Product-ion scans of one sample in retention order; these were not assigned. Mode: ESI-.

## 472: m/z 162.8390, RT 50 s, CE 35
MZ,Relative intensity
162.838,100
144.066,22
93.043,19
61.988,27

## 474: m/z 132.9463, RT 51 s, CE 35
MZ,Relative intensity
127.958,19
96.955,18
76.061,19
59.014,100
57.890,16
57.016,16

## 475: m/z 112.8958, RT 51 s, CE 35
MZ,Relative intensity
95.829,86
84.268,87
76.289,88
68.995,100
66.094,80
62.920,79
59.800,95
54.253,84

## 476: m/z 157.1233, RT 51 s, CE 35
MZ,Relative intensity
59.014,100

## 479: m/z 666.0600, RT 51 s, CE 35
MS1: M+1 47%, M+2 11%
MZ,Relative intensity
666.059,100
636.062,2
620.069,3
486.031,2
358.999,4
249.056,4
248.047,2
221.060,4
193.065,1
184.040,8

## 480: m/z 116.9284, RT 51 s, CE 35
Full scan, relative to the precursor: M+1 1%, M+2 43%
MZ,Relative intensity
116.928,80
115.227,4
99.925,100
93.394,4
75.381,4
65.590,4
65.313,4
59.013,10
52.849,4

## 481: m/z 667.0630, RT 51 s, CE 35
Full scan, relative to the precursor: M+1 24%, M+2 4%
MZ,Relative intensity
667.061,100
637.066,2
621.067,2
360.003,2
358.999,2
293.178,2
249.054,2
221.060,4
185.043,3
184.040,6

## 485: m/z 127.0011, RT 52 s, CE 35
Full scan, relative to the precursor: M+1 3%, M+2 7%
MZ,Relative intensity
115.266,11
104.073,9
77.932,10
75.546,10
65.289,9
59.014,100
50.524,9

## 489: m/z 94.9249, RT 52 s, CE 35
MZ,Relative intensity
90.996,69
83.001,73
80.087,83
79.902,69
77.985,75
76.053,69
67.904,68
66.016,100
65.092,73
54.943,76

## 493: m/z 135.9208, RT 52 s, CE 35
MZ,Relative intensity
83.961,41
67.942,46
62.084,41
61.988,100

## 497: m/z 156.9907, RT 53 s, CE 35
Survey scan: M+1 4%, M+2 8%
MZ,Relative intensity
59.014,100

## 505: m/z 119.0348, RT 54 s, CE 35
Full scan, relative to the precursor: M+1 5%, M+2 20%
MZ,Relative intensity
59.014,100

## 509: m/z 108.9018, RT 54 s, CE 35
MZ,Relative intensity
95.206,100
66.633,86
58.863,94
55.602,87
54.528,93
53.364,90
52.820,90
51.041,89

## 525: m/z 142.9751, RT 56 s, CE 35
MZ,Relative intensity
59.014,100

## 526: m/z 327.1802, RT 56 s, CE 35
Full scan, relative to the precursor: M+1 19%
MZ,Relative intensity
327.181,100
265.147,2
199.023,2
186.024,1
186.016,7
185.016,7
185.008,47
184.015,14
183.012,11
172.000,2

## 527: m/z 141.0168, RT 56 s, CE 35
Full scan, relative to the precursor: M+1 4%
MZ,Relative intensity
59.014,100

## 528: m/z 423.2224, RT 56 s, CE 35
MZ,Relative intensity
423.225,28
340.203,5
339.200,50
326.187,11
325.184,100
184.019,4
183.012,15
82.969,9
82.961,57
80.965,48

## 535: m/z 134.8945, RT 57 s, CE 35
MZ,Relative intensity
134.894,100
99.925,41
70.056,2
53.958,2

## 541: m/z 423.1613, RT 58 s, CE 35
MZ,Relative intensity
340.203,5
339.199,46
326.187,10
325.184,100
184.020,3
183.012,17
82.969,6
82.961,43
80.965,71
59.013,5

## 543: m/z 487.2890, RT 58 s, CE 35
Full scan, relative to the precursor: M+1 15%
MZ,Relative intensity
487.289,100
471.259,2
430.797,2
359.359,2
339.198,2
235.118,2
184.126,1
176.099,1
83.964,2
55.968,2

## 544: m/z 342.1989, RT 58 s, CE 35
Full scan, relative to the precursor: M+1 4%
MZ,Relative intensity
342.198,100
263.023,6
245.898,6
218.915,6
186.011,11
185.007,32

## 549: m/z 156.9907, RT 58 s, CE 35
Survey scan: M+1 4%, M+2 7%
MZ,Relative intensity
59.014,100

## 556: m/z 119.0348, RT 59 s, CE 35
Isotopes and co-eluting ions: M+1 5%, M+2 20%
MZ,Relative intensity
59.014,100

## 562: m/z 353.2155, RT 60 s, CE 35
MZ,Relative intensity
353.217,59
309.307,47
308.304,100
255.233,35
210.790,11
183.012,18
149.992,12
144.150,12
96.960,62
59.013,23

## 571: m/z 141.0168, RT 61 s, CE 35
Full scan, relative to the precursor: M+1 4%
MZ,Relative intensity
59.014,100

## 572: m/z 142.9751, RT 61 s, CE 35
MZ,Relative intensity
59.014,100

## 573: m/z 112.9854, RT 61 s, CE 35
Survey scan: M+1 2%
MZ,Relative intensity
68.995,100

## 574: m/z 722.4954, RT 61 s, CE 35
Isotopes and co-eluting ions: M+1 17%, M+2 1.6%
MZ,Relative intensity
722.496,67
257.238,17
256.237,36
256.225,7
255.234,22
255.223,33
254.220,100
253.217,74
152.995,13
78.959,7

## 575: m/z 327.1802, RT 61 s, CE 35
MZ,Relative intensity
327.182,3
283.264,3
281.248,100

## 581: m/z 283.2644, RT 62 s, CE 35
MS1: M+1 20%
MZ,Relative intensity
283.264,100
282.252,1

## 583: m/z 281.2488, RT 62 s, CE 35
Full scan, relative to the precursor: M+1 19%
MZ,Relative intensity
281.248,100

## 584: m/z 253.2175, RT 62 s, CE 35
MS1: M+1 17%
MZ,Relative intensity
253.217,100

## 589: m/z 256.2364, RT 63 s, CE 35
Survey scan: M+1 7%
MZ,Relative intensity
256.236,100
255.233,10

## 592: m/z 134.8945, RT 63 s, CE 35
MZ,Relative intensity
134.894,100
107.050,1
99.925,37
83.971,1
59.013,1
57.014,1

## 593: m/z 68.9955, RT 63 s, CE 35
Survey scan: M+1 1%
MZ,Relative intensity
64.834,96
52.346,99
50.562,100

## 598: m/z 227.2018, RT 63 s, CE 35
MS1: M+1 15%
MZ,Relative intensity
227.201,100

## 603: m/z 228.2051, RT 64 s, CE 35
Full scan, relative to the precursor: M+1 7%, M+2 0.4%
MZ,Relative intensity
228.205,100
227.201,12

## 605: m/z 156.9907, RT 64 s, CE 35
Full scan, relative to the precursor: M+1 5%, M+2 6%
MZ,Relative intensity
59.014,100

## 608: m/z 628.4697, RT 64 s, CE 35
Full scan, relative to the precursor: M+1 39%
MZ,Relative intensity
375.248,5
374.245,100
253.217,37

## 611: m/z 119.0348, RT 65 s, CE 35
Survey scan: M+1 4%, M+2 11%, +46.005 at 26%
MZ,Relative intensity
59.014,100

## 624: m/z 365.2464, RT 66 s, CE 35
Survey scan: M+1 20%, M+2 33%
MZ,Relative intensity
283.265,26
281.249,100
227.201,45
223.819,20
218.837,17
187.863,21
167.171,19
158.853,19
118.061,18
59.013,49

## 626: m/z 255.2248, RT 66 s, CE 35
MZ,Relative intensity
59.014,100

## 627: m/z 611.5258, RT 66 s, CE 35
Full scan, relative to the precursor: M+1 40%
MZ,Relative intensity
281.248,14
254.220,5
253.217,100

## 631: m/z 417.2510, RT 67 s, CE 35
MZ,Relative intensity
375.248,2
374.245,23
59.014,100

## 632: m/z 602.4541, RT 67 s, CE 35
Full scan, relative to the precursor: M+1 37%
MZ,Relative intensity
375.248,6
374.245,100
227.201,28

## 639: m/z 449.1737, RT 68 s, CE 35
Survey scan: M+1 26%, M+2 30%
MZ,Relative intensity
389.263,33
388.261,52
385.178,49
355.168,19
253.217,100
152.996,44
80.974,45
78.959,41
62.964,20
59.013,25

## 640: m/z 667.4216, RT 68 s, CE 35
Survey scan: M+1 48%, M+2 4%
MZ,Relative intensity
254.220,3
253.217,100

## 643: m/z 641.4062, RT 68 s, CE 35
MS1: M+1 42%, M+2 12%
MZ,Relative intensity
228.205,3
227.201,100

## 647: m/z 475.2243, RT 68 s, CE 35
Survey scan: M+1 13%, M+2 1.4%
MZ,Relative intensity
61.018,8
60.017,12
59.014,100

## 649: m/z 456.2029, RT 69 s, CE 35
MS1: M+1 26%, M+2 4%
MZ,Relative intensity
412.191,52
367.955,40
312.843,48
296.688,40
227.201,100
150.013,41
150.001,60
97.001,37
80.916,96
59.013,83

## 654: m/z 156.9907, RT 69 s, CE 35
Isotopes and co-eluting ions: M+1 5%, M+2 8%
MZ,Relative intensity
59.014,100

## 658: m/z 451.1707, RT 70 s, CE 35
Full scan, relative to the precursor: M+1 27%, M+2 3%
MZ,Relative intensity
393.981,38
317.324,35
290.186,30
253.217,35
186.818,31
183.035,29
119.837,33
87.879,30
78.096,27
61.988,100

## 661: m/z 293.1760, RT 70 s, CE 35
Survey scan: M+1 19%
MZ,Relative intensity
293.177,12
236.105,60
221.154,100
220.146,48
205.123,7
193.159,15
192.115,13
136.089,6
71.013,7
61.988,7

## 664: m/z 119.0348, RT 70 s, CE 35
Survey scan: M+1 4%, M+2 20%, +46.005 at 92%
MZ,Relative intensity
59.014,100

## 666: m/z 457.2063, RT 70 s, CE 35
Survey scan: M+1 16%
MZ,Relative intensity
396.063,32
299.779,35
279.088,31
244.990,33
150.031,34
150.001,45
112.085,34
82.954,70
61.988,100
59.013,35

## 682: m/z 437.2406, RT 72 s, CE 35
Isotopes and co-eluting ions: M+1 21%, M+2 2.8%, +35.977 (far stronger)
MZ,Relative intensity
61.988,100

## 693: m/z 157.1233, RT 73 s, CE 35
MZ,Relative intensity
59.014,100

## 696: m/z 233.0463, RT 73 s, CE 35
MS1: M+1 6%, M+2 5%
MZ,Relative intensity
205.159,4
201.067,3
161.060,4
157.179,4
69.053,4
61.988,4
59.014,100

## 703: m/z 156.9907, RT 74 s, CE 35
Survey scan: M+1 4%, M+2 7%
MZ,Relative intensity
59.014,100

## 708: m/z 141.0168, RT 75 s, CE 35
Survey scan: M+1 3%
MZ,Relative intensity
59.014,100

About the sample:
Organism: Vibrio cholerae
Instrument: Thermo Fusion Orbitrap
Material: bacterial cells
Method: hilic neg
Strain: N16961 background
Sample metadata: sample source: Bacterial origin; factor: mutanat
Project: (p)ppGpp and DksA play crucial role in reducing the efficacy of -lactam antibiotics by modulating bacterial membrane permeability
